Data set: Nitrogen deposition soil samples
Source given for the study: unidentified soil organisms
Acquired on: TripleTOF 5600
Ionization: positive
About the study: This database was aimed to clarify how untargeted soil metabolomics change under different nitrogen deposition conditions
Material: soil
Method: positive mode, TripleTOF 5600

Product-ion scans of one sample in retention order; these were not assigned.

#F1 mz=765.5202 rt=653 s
(102.0927,4%) | (102.1280,100%) | (103.1314,15%) | (496.2787,13%) | (552.3342,13%)
(608.3898,14%) | (663.4642,5%) | (664.4545,25%) | (736.6216,14%) | (736.6617,12%)

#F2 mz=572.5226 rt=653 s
(252.2676,6%) | (264.2662,20%) | (265.2493,9%) | (272.2570,5%) | (282.2765,41%)
(300.2879,14%) | (518.4944,5%) | (536.4969,27%) | (554.5091,100%) | (572.5193,47%)

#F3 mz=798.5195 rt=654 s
(91.0541,8%) | (122.0975,7%) | (136.1113,100%) | (495.2594,6%) | (495.2838,3%)
(551.3287,10%) | (604.6076,3%) | (607.3865,25%) | (663.4460,43%) | (798.5252,9%)

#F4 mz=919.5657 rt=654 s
(136.1132,10%) | (239.1556,5%) | (257.0975,3%) | (257.1369,100%) | (495.2672,5%)
(608.3782,5%) | (663.4288,9%) | (663.4745,14%) | (664.4418,24%) | (901.7404,3%)

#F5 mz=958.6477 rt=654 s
(251.1840,37%) | (257.1345,6%) | (279.1831,25%) | (296.2046,100%) | (495.2597,10%)
(551.3339,8%) | (607.3967,24%) | (663.4380,25%) | (663.4620,55%) | (664.4930,6%)

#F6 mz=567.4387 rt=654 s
(95.0845,1%) | (108.0896,2%) | (254.2444,1%) | (276.2659,5%) | (277.2589,3%)
(277.2727,7%) | (301.1425,24%) | (531.4950,5%) | (549.5027,24%) | (567.4377,100%)

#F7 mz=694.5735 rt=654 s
(382.3920,12%) | (439.1988,18%) | (495.2428,13%) | (495.2706,27%) | (551.3312,30%)
(552.3160,8%) | (607.3731,19%) | (607.3972,40%) | (663.4506,100%) | (676.6779,63%)

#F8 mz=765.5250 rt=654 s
(102.1284,100%) | (103.0880,4%) | (103.1320,14%) | (495.2618,6%) | (551.3438,4%)
(552.3301,9%) | (607.3955,8%) | (608.3866,6%) | (608.4131,4%) | (664.4554,22%)

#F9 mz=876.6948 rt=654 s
(136.1143,14%) | (214.2527,100%) | (495.2581,44%) | (660.5666,20%) | (663.4349,20%)
(663.4812,15%) | (678.6094,15%) | (840.6127,23%) | (840.6577,23%) | (841.5876,23%)

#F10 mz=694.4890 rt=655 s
(382.3878,12%) | (411.4329,11%) | (412.4289,14%) | (495.2633,26%) | (495.2819,13%)
(551.3257,27%) | (607.3939,29%) | (663.4583,45%) | (676.6844,100%) | (694.4986,10%)

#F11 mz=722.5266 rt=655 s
(60.0838,5%) | (383.1449,1%) | (384.3247,1%) | (414.3687,2%) | (439.1999,6%)
(495.2651,29%) | (551.3284,30%) | (607.3895,41%) | (663.4506,78%) | (722.5253,100%)

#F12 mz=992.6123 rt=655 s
(330.1681,8%) | (495.2619,3%) | (551.3271,7%) | (607.3874,20%) | (661.3599,1%)
(663.4496,100%) | (680.4727,14%)

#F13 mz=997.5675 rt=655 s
(335.1251,100%) | (495.2538,9%) | (495.2789,4%) | (551.3084,5%) | (551.3296,5%)
(607.3928,30%) | (663.4585,32%) | (664.4244,2%) | (685.4384,17%) | (685.4811,2%)

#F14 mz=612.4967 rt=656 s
(163.0742,36%) | (181.0874,40%) | (221.0833,36%) | (281.0577,36%) | (283.0465,42%)
(355.0721,44%) | (356.0672,78%) | (357.0670,85%) | (409.3896,100%) | (594.5403,94%)

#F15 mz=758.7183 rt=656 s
(105.0703,3%) | (355.2820,3%) | (384.3288,30%) | (386.3541,5%) | (401.3534,22%)
(414.3705,40%) | (431.4022,12%) | (667.6329,8%) | (695.6445,100%) | (713.6498,27%)

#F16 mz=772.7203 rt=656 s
(311.2595,12%) | (384.3247,23%) | (414.3749,32%) | (431.3950,19%) | (575.4894,27%)
(578.5550,12%) | (596.5489,10%) | (695.6458,100%) | (713.6519,29%) | (772.7281,22%)

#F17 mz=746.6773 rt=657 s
(384.3278,34%) | (401.3522,38%) | (665.5966,100%) | (669.6117,5%) | (683.6024,14%)
(683.6263,6%) | (701.6203,62%) | (723.6017,41%) | (729.6558,4%) | (746.6748,7%)

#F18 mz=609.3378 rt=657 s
(73.0465,4%) | (133.0595,4%) | (147.0733,4%) | (266.9995,6%) | (355.0716,19%)
(400.9815,5%) | (574.5110,4%) | (591.5551,10%) | (591.5837,4%) | (609.3358,100%)

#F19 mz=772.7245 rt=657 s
(311.2600,29%) | (339.2943,37%) | (384.3293,31%) | (401.3484,36%) | (414.3773,36%)
(431.3980,19%) | (575.5035,53%) | (578.5667,15%) | (695.6133,21%) | (695.6464,100%)

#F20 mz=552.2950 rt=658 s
(105.0715,16%) | (107.0498,38%) | (121.0645,22%) | (133.0666,50%) | (145.0652,46%)
(147.0809,32%) | (163.0761,100%) | (295.1386,28%) | (325.1420,24%) | (534.5258,17%)

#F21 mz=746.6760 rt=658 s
(285.2411,4%) | (339.2907,5%) | (355.2988,5%) | (384.3253,33%) | (401.3514,32%)
(549.4884,8%) | (665.5944,100%) | (669.6147,3%) | (683.6100,20%) | (701.6176,51%)

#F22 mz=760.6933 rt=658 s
(355.3001,4%) | (367.2985,4%) | (384.3248,36%) | (401.3499,29%) | (665.5904,100%)
(683.5828,6%) | (683.6115,14%) | (697.6473,4%) | (701.6110,48%) | (702.6222,3%)

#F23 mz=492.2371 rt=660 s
(105.0694,27%) | (107.0486,26%) | (121.0641,12%) | (133.0642,36%) | (145.0638,26%)
(163.0747,58%) | (189.0891,19%) | (325.1482,15%) | (457.1949,11%) | (492.2318,100%)

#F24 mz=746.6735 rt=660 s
(285.2418,11%) | (339.2880,12%) | (355.2991,4%) | (384.3244,32%) | (401.3522,28%)
(549.4857,21%) | (665.5939,100%) | (683.6039,21%) | (701.6136,51%) | (746.6847,3%)

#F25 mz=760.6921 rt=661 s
(355.3053,5%) | (384.3271,34%) | (401.3527,35%) | (665.5982,100%) | (666.6028,5%)
(683.6090,20%) | (683.6447,3%) | (697.6566,2%) | (701.6143,55%) | (751.5388,5%)

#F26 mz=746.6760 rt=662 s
(285.2418,19%) | (339.2900,20%) | (355.2996,5%) | (384.3266,36%) | (401.3539,33%)
(549.4849,32%) | (665.5942,100%) | (683.6025,24%) | (701.6163,49%) | (723.5970,23%)

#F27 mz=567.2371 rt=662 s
(116.9669,4%) | (195.0356,20%) | (260.2464,5%) | (276.2719,5%) | (277.2677,8%)
(531.4790,7%) | (531.5048,5%) | (549.4677,5%) | (549.5026,25%) | (567.2386,100%)

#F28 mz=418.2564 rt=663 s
(46.0673,38%) | (101.0582,36%) | (111.0439,50%) | (129.0535,48%) | (183.1003,50%)
(201.1109,76%) | (329.1559,21%) | (383.1893,19%) | (401.2200,100%) | (418.2600,30%)

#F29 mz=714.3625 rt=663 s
(163.0766,27%) | (385.3233,39%) | (386.3403,65%) | (402.3575,42%) | (414.3722,26%)
(534.5168,30%) | (629.3292,32%) | (696.6248,53%) | (696.6557,100%) | (714.3543,94%)

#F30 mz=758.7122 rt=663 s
(74.0983,29%) | (384.3357,24%) | (401.3528,25%) | (431.3841,16%) | (431.4021,16%)
(667.5955,44%) | (695.6357,100%) | (713.6550,33%) | (740.5980,38%) | (758.7111,60%)

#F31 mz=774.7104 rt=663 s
(74.0971,40%) | (384.3237,29%) | (401.3600,41%) | (563.6085,34%) | (665.5853,100%)
(693.6089,28%) | (701.5776,22%) | (701.6121,32%) | (729.6678,25%) | (756.5919,35%)

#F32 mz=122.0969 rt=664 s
(53.0399,7%) | (77.0387,39%) | (78.0346,5%) | (79.0540,49%) | (80.0496,7%)
(81.0689,6%) | (106.0643,48%) | (107.0715,24%) | (120.0794,8%) | (122.0948,100%)

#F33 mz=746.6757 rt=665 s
(285.2430,7%) | (339.2893,5%) | (384.3267,38%) | (401.3551,34%) | (549.4890,9%)
(665.5947,100%) | (683.6084,24%) | (701.6176,58%) | (707.6011,13%) | (746.6697,8%)

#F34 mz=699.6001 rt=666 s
(381.3860,43%) | (382.3125,41%) | (383.3945,46%) | (384.3233,59%) | (399.3321,41%)
(401.3578,22%) | (647.6392,30%) | (663.5917,99%) | (681.5733,44%) | (681.6146,100%)

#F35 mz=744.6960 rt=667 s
(384.3245,22%) | (386.3403,23%) | (401.3557,14%) | (403.3714,14%) | (667.6140,100%)
(685.6094,22%) | (685.6402,10%) | (707.5743,13%) | (707.6034,33%) | (744.6942,13%)

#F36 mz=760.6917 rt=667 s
(327.2776,2%) | (355.2986,3%) | (367.3087,2%) | (384.3235,29%) | (401.3493,36%)
(563.4902,2%) | (665.5943,100%) | (666.6101,3%) | (683.5978,19%) | (701.6201,65%)

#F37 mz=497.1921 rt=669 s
(255.2547,11%) | (367.1453,18%) | (440.1371,3%) | (497.1865,100%)

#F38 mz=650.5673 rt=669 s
(276.2236,31%) | (277.2178,19%) | (294.2402,10%) | (304.2662,34%) | (384.4100,15%)
(435.3571,16%) | (509.4995,40%) | (591.4987,9%) | (620.5441,19%) | (632.5772,100%)

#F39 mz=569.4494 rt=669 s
(163.0738,17%) | (265.2697,26%) | (278.2827,54%) | (279.2779,12%) | (345.2766,20%)
(516.5226,12%) | (550.6274,52%) | (551.5181,88%) | (552.4850,17%) | (569.4445,100%)

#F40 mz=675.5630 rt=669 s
(359.3134,72%) | (375.3315,24%) | (401.3499,33%) | (402.3493,33%) | (534.5199,27%)
(590.5042,32%) | (640.5786,75%) | (640.6005,65%) | (658.5906,100%) | (675.5632,28%)

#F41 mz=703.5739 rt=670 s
(384.3250,12%) | (385.3308,28%) | (386.3368,31%) | (387.3469,20%) | (402.3546,23%)
(403.3608,17%) | (667.6042,100%) | (668.6151,73%) | (685.6177,20%) | (686.6218,21%)

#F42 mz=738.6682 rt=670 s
(385.3164,9%) | (385.3408,15%) | (386.3409,17%) | (387.3451,14%) | (549.4846,13%)
(647.6347,8%) | (668.5942,15%) | (703.6215,100%) | (721.6237,11%) | (721.6627,8%)

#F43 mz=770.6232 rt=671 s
(195.0030,28%) | (409.3755,71%) | (608.5630,50%) | (681.6151,27%) | (706.5600,48%)
(717.5622,100%) | (717.5917,36%) | (735.5599,46%) | (753.4883,25%) | (770.6215,44%)

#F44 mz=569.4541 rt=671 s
(264.2701,8%) | (265.2709,9%) | (266.2888,12%) | (267.2824,15%) | (279.2893,19%)
(389.1439,9%) | (533.5226,17%) | (551.5110,51%) | (551.5357,16%) | (569.4504,100%)

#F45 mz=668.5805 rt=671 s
(294.2496,5%) | (312.2491,5%) | (330.2603,5%) | (385.3408,4%) | (387.3413,10%)
(632.5583,6%) | (650.5724,99%) | (650.6558,11%) | (651.5496,7%) | (668.5872,100%)

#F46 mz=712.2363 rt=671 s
(384.4102,12%) | (523.4837,11%) | (569.4611,17%) | (645.6251,16%) | (649.6451,30%)
(667.6516,15%) | (676.5772,12%) | (694.6033,13%) | (694.6900,11%) | (712.2303,100%)

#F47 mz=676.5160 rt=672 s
(136.0630,26%) | (269.2518,2%) | (283.2731,2%) | (358.3085,3%) | (360.3165,3%)
(578.5441,1%) | (591.5173,2%) | (641.5767,10%) | (659.4379,8%) | (676.5204,100%)

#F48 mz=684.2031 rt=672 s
(73.0491,7%) | (207.0332,9%) | (221.0857,19%) | (266.9998,11%) | (281.0521,12%)
(341.0187,69%) | (355.0702,32%) | (400.9857,10%) | (429.0897,73%) | (684.2028,100%)

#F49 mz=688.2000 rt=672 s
(221.0876,13%) | (341.0294,14%) | (343.0163,15%) | (358.0695,13%) | (431.0838,21%)
(432.0895,18%) | (433.0830,21%) | (670.5968,12%) | (671.6259,21%) | (688.1916,100%)

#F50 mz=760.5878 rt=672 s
(184.0752,7%) | (355.3008,4%) | (367.3088,2%) | (384.3272,35%) | (401.3542,33%)
(665.5992,100%) | (683.6063,22%) | (697.6652,2%) | (701.6185,55%) | (760.5844,11%)

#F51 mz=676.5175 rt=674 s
(136.0614,29%) | (359.2945,6%) | (579.5343,1%) | (606.5317,7%) | (608.5440,3%)
(641.5421,1%) | (641.5827,9%) | (641.5985,6%) | (659.5961,2%) | (676.5203,100%)

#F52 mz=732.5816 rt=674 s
(384.3227,65%) | (386.3396,39%) | (387.3451,40%) | (401.3532,44%) | (665.5977,100%)
(669.6231,96%) | (687.6255,44%) | (697.6546,23%) | (701.6282,25%) | (732.5733,30%)

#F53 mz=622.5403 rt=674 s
(325.2752,13%) | (336.2399,11%) | (337.2725,21%) | (354.2342,15%) | (563.4550,22%)
(587.3085,17%) | (587.4888,52%) | (587.5778,7%) | (604.4826,11%) | (622.5318,100%)

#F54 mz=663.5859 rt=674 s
(100.1123,8%) | (136.0628,18%) | (351.2984,11%) | (364.3627,12%) | (381.3839,41%)
(495.2764,18%) | (551.3190,10%) | (566.5454,17%) | (607.3801,15%) | (645.6253,100%)

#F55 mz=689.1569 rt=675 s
(224.0826,9%) | (267.9982,17%) | (343.0323,9%) | (344.0148,15%) | (386.3421,18%)
(387.3466,12%) | (431.0805,11%) | (433.0902,15%) | (654.6066,10%) | (689.1629,100%)

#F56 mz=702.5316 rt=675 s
(384.3246,30%) | (385.3295,32%) | (386.3423,18%) | (401.3521,24%) | (402.3553,23%)
(403.3674,9%) | (666.5975,100%) | (667.6106,43%) | (684.6085,18%) | (685.6187,16%)

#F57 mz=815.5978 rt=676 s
(114.1277,5%) | (355.2955,3%) | (384.3294,7%) | (617.5528,4%) | (634.5797,4%)
(635.5678,4%) | (653.5605,8%) | (653.5951,11%) | (702.5898,4%) | (815.5952,100%)

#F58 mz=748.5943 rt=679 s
(327.2919,9%) | (384.3204,8%) | (385.3239,14%) | (386.3366,10%) | (402.3575,16%)
(403.3613,12%) | (666.6018,16%) | (667.5989,100%) | (685.6142,29%) | (703.6238,54%)

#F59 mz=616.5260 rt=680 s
(89.0609,2%) | (133.0912,2%) | (264.2681,3%) | (327.2746,1%) | (575.4506,3%)
(581.4964,2%) | (599.4375,17%) | (616.5320,100%)

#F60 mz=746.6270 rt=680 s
(355.2964,4%) | (367.3026,3%) | (384.3245,32%) | (386.3354,1%) | (401.3524,27%)
(566.5442,4%) | (584.5674,2%) | (665.5966,100%) | (683.6050,17%) | (701.6162,52%)

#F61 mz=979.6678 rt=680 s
(355.2920,9%) | (355.3074,5%) | (384.3199,30%) | (401.3542,2%) | (665.5681,3%)
(665.6002,17%) | (665.6276,3%) | (665.6749,3%) | (817.6376,8%) | (979.6595,100%)

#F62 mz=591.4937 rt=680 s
(267.1505,4%) | (304.2561,10%) | (346.3021,4%) | (346.3140,4%) | (374.1902,6%)
(388.3589,2%) | (489.4210,7%) | (574.2895,11%) | (574.3924,16%) | (591.4882,100%)

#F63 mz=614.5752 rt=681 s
(46.0685,14%) | (133.0674,8%) | (359.3171,10%) | (409.3715,11%) | (409.4008,11%)
(449.4322,11%) | (535.4153,12%) | (579.5161,31%) | (596.5471,13%) | (614.5808,100%)

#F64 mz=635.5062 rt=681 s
(266.2745,7%) | (334.2470,12%) | (352.2491,6%) | (538.4904,6%) | (538.5220,41%)
(556.5292,36%) | (578.5287,5%) | (600.4394,18%) | (600.4731,30%) | (618.4702,100%)

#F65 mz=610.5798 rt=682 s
(221.0841,20%) | (266.9992,23%) | (268.0001,17%) | (338.3402,21%) | (339.2876,16%)
(355.0701,58%) | (356.0661,51%) | (574.5496,22%) | (575.4995,76%) | (592.5607,100%)

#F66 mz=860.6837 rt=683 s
(195.0350,12%) | (648.6439,22%) | (662.6042,78%) | (666.6909,7%) | (680.6182,100%)
(698.6393,6%) | (724.6285,7%) | (842.6552,16%) | (842.6974,6%) | (860.6920,10%)

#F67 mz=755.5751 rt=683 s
(363.1725,17%) | (381.3802,20%) | (419.2340,22%) | (495.4869,16%) | (646.6091,16%)
(646.6377,74%) | (664.6232,20%) | (682.6460,100%) | (738.5466,38%) | (755.5674,71%)

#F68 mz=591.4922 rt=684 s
(267.1530,46%) | (304.2595,41%) | (308.3079,35%) | (346.3016,30%) | (381.2907,23%)
(388.3560,59%) | (574.2755,76%) | (574.3049,38%) | (574.3819,100%) | (575.2744,38%)

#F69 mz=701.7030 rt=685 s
(105.0706,3%) | (131.0857,3%) | (355.2993,6%) | (367.2979,3%) | (384.3270,53%)
(401.3533,42%) | (665.5958,100%) | (666.6028,9%) | (667.6070,3%) | (683.6080,22%)

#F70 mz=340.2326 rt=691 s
(45.0368,35%) | (73.0310,61%) | (80.0493,15%) | (89.0619,59%) | (133.0871,41%)
(145.1222,15%) | (221.1344,22%) | (282.2689,16%) | (295.2096,100%) | (340.2280,18%)

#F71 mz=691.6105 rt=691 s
(71.0864,3%) | (150.0797,15%) | (358.3117,4%) | (358.3331,8%) | (606.5435,5%)
(691.6006,100%)

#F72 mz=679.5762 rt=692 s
(100.1116,1%) | (133.0860,1%) | (151.0615,12%) | (152.0643,6%) | (247.2129,1%)
(550.4995,2%) | (643.5883,3%) | (661.6284,4%) | (679.5679,100%)

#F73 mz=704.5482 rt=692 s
(385.3305,34%) | (386.3381,33%) | (387.3456,25%) | (402.3551,19%) | (403.3600,19%)
(668.6073,58%) | (669.6163,100%) | (686.6126,16%) | (687.6230,37%) | (704.5465,29%)

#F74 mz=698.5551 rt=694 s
(332.2882,21%) | (374.3412,24%) | (416.3881,57%) | (509.4977,17%) | (618.5389,21%)
(619.5244,100%) | (639.5584,9%) | (662.6069,45%) | (680.5613,7%) | (680.6138,53%)

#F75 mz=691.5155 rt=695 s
(110.0354,3%) | (151.0611,100%) | (356.2900,1%) | (401.3577,1%) | (550.5370,3%)
(606.5430,5%) | (691.5242,75%)

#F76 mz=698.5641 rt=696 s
(332.2942,14%) | (374.3376,15%) | (381.2951,7%) | (416.3855,52%) | (509.4880,16%)
(618.5367,21%) | (619.5199,100%) | (662.6015,27%) | (680.6108,26%) | (680.6393,11%)

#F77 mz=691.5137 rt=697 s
(110.0354,5%) | (151.0624,100%) | (161.0947,2%) | (306.3081,2%) | (335.2599,1%)
(560.5652,3%) | (578.5596,5%) | (691.5113,71%)

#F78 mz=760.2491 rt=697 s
(281.0510,20%) | (283.0480,13%) | (341.0162,8%) | (384.3256,30%) | (401.3523,27%)
(431.0854,8%) | (505.1066,11%) | (665.5979,100%) | (683.6034,25%) | (701.6194,49%)

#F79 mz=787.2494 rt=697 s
(46.0688,8%) | (102.1282,17%) | (355.2997,15%) | (384.3310,39%) | (387.3549,12%)
(401.3647,12%) | (665.6008,42%) | (666.5977,10%) | (668.6107,10%) | (787.2543,100%)

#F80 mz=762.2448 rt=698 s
(281.0517,38%) | (283.0478,58%) | (506.1081,33%) | (666.6028,69%) | (667.6033,100%)
(702.6004,28%) | (703.6110,50%) | (703.6415,37%) | (704.6373,28%) | (745.3707,71%)

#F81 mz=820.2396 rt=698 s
(80.0504,100%) | (136.1145,4%) | (384.3286,10%) | (401.3521,14%) | (591.5153,17%)
(667.5881,26%) | (667.6173,9%)

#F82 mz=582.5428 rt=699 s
(195.0386,13%) | (252.2624,33%) | (264.2709,83%) | (283.2600,5%) | (498.1832,13%)
(546.5254,28%) | (564.5259,100%) | (564.5761,7%)

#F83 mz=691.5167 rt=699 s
(83.0850,1%) | (110.0332,2%) | (151.0616,100%) | (304.2857,3%) | (413.2586,2%)

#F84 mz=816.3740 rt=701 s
(74.0992,2%) | (135.0804,2%) | (145.0653,3%) | (163.0737,3%) | (239.1204,2%)
(275.1007,3%) | (295.1276,6%) | (665.5956,2%) | (701.6172,2%) | (816.3661,100%)

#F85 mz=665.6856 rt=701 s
(100.1124,5%) | (364.3593,4%) | (366.3763,5%) | (381.3827,16%) | (383.4015,20%)
(384.3247,10%) | (401.3501,3%) | (629.6435,1%) | (647.6426,100%) | (648.6413,4%)

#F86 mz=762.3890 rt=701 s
(381.3829,36%) | (383.3932,40%) | (402.3547,40%) | (666.6110,42%) | (667.5875,100%)
(667.6243,27%) | (684.6022,30%) | (685.5987,35%) | (703.6186,56%) | (745.3734,30%)

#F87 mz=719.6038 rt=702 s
(355.3000,2%) | (356.2981,2%) | (384.3265,18%) | (385.3309,28%) | (401.3540,14%)
(402.3553,19%) | (666.5991,100%) | (684.6085,24%) | (702.6224,51%) | (719.6008,12%)

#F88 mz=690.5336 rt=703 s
(150.0835,1%) | (164.0934,14%) | (283.2594,1%) | (312.3229,1%) | (561.4862,1%)
(655.5625,1%) | (655.6258,1%) | (673.4631,1%) | (688.3434,1%) | (690.5300,100%)

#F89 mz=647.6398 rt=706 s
(100.1159,7%) | (105.0690,6%) | (117.1394,4%) | (358.3077,3%) | (381.3842,22%)
(383.3970,7%) | (383.4136,7%) | (386.3363,18%) | (588.5494,3%) | (647.6323,100%)

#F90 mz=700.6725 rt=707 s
(358.3097,32%) | (375.3365,14%) | (384.3262,38%) | (386.3404,34%) | (401.3517,26%)
(403.3675,22%) | (641.5944,86%) | (665.5975,100%) | (683.6013,24%) | (700.6667,39%)

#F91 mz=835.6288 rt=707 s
(88.9372,2%) | (116.9675,8%) | (195.0367,100%) | (386.3382,2%) | (835.6211,40%)
(835.6362,5%)

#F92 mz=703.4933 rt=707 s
(384.3239,19%) | (385.3299,33%) | (386.3378,31%) | (387.3464,21%) | (401.3509,14%)
(402.3561,24%) | (403.3625,17%) | (667.6058,71%) | (668.6152,100%) | (686.6234,30%)

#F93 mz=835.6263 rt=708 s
(116.9671,11%) | (134.9769,4%) | (195.0357,100%) | (215.1208,3%) | (283.0149,2%)
(386.3351,6%) | (554.4807,5%) | (575.5092,19%) | (664.6075,5%) | (723.6049,5%)

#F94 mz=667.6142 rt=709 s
(105.0693,12%) | (365.3535,9%) | (384.3197,37%) | (384.3988,14%) | (386.3368,67%)
(401.3517,20%) | (403.3640,17%) | (622.6282,45%) | (649.6410,62%) | (667.6093,100%)

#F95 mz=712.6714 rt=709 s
(355.2972,5%) | (381.3870,6%) | (384.3229,28%) | (386.3402,36%) | (401.3503,22%)
(403.3605,15%) | (649.6368,9%) | (667.6051,100%) | (681.6567,5%) | (712.6654,46%)

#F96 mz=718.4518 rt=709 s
(105.0699,2%) | (355.2996,4%) | (367.2973,2%) | (384.3255,42%) | (401.3518,34%)
(506.4551,2%) | (638.4913,3%) | (665.5966,100%) | (683.6076,21%) | (701.6176,46%)

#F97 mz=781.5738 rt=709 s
(355.3074,13%) | (384.3280,62%) | (401.3568,21%) | (511.3208,8%) | (646.6417,22%)
(665.5783,11%) | (665.6018,22%) | (682.6603,33%) | (723.5979,76%) | (781.5751,100%)

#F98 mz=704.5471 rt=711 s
(164.0933,14%) | (385.3311,3%) | (386.3344,4%) | (387.3444,3%) | (402.3524,3%)
(403.3571,2%) | (668.6143,7%) | (669.6193,13%) | (687.6315,5%) | (704.5452,100%)

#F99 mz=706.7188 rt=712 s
(164.0914,51%) | (165.0927,52%) | (381.3910,36%) | (388.3537,33%) | (403.3553,17%)
(647.6479,100%) | (671.6275,72%) | (689.5803,16%) | (689.6209,22%) | (689.6813,49%)

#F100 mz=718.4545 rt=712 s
(105.0706,1%) | (355.2966,3%) | (367.2966,2%) | (384.3254,35%) | (401.3526,27%)
(506.4574,3%) | (638.4948,2%) | (665.5944,100%) | (683.6063,24%) | (701.6149,50%)

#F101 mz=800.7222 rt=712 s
(384.3263,51%) | (401.3513,31%) | (665.5935,100%) | (669.6240,13%) | (683.5904,14%)
(683.6202,11%) | (701.6196,49%) | (719.6844,6%) | (783.6996,12%) | (800.7114,17%)

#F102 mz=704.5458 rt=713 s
(164.0924,17%) | (385.3277,3%) | (386.3310,5%) | (387.3445,3%) | (403.3585,3%)
(668.6053,12%) | (669.6116,14%) | (686.6212,3%) | (687.5992,3%) | (704.5458,100%)

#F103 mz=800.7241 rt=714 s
(384.3192,4%) | (665.5876,28%) | (665.6227,4%) | (683.6092,7%) | (687.6387,5%)
(701.6141,15%) | (719.6505,9%) | (723.5980,100%) | (783.7102,5%) | (800.7201,9%)

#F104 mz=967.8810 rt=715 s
(384.3334,25%) | (401.3513,35%) | (403.3654,18%) | (533.2614,63%) | (592.2653,21%)
(593.2774,100%) | (665.5985,73%) | (667.6152,84%) | (871.5699,63%) | (871.6081,22%)

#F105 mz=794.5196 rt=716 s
(100.1144,6%) | (114.1252,3%) | (291.2275,6%) | (364.3398,4%) | (364.3554,4%)
(364.3647,4%) | (381.3875,100%) | (645.6276,56%) | (663.6478,7%)

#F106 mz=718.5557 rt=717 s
(105.0705,1%) | (355.2981,4%) | (367.2990,2%) | (384.3253,41%) | (401.3506,35%)
(638.4971,1%) | (665.5942,100%) | (683.6038,23%) | (701.6158,41%) | (718.5586,6%)

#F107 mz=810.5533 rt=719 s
(311.2567,30%) | (313.2693,23%) | (549.4805,100%) | (549.5055,27%) | (550.4923,14%)
(550.5108,20%) | (725.5955,98%) | (725.6349,23%) | (793.5155,32%) | (810.5433,52%)

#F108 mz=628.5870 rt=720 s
(109.1042,6%) | (121.1022,6%) | (185.1174,13%) | (264.2654,17%) | (282.2803,21%)
(383.3057,28%) | (409.3826,41%) | (610.5655,58%) | (610.5936,22%) | (628.5810,100%)

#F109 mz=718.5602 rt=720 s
(105.0698,1%) | (131.0840,2%) | (355.3007,5%) | (367.2997,2%) | (384.3268,41%)
(401.3532,34%) | (665.5953,100%) | (683.6061,22%) | (701.6183,46%) | (718.5635,5%)

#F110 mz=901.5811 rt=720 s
(355.2959,5%) | (384.3228,17%) | (401.3619,4%) | (531.2378,4%) | (591.2565,45%)
(622.2705,5%) | (623.2845,12%) | (665.5974,6%) | (869.5619,14%) | (901.5735,100%)

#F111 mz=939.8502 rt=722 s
(358.3117,14%) | (375.3396,12%) | (384.3235,13%) | (401.3527,15%) | (591.2541,4%)
(639.5782,100%) | (901.5605,2%) | (921.8055,5%) | (921.8474,12%) | (939.8475,81%)

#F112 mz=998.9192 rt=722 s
(358.3159,9%) | (384.3226,16%) | (401.3490,12%) | (639.5814,100%) | (665.5859,9%)
(921.8575,9%) | (939.8443,59%) | (939.8878,10%) | (981.8552,14%) | (998.9192,43%)

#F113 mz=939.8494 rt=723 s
(358.3103,9%) | (358.3282,5%) | (375.3424,9%) | (384.3245,18%) | (401.3552,17%)
(639.5800,100%) | (683.5889,4%) | (921.8238,9%) | (921.8545,7%) | (939.8524,53%)

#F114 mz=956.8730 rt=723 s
(358.3125,17%) | (375.3352,15%) | (384.3249,14%) | (401.3526,16%) | (639.5746,93%)
(639.6371,6%) | (921.8257,26%) | (921.8677,3%) | (939.8499,100%) | (939.9246,5%)

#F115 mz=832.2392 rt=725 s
(147.0636,5%) | (221.0826,17%) | (267.0011,9%) | (281.0484,24%) | (341.0139,8%)
(355.0672,75%) | (415.0334,9%) | (429.0860,8%) | (503.1023,7%) | (832.2324,100%)

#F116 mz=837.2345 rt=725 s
(221.0819,50%) | (267.0024,26%) | (281.0498,100%) | (326.9738,37%) | (355.0591,72%)
(356.0675,28%) | (358.0658,45%) | (400.9828,23%) | (432.0728,28%) | (832.2071,59%)

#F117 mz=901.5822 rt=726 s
(237.0856,8%) | (531.2389,21%) | (559.2257,20%) | (563.2537,12%) | (591.2523,100%)
(623.2761,58%) | (623.3049,11%) | (707.5854,7%) | (869.5489,24%) | (869.5877,29%)

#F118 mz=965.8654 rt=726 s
(384.3231,28%) | (401.3520,24%) | (645.6246,13%) | (646.6254,17%) | (647.6245,26%)
(665.5952,100%) | (920.8779,27%) | (920.9154,11%) | (947.8525,19%) | (947.8900,10%)
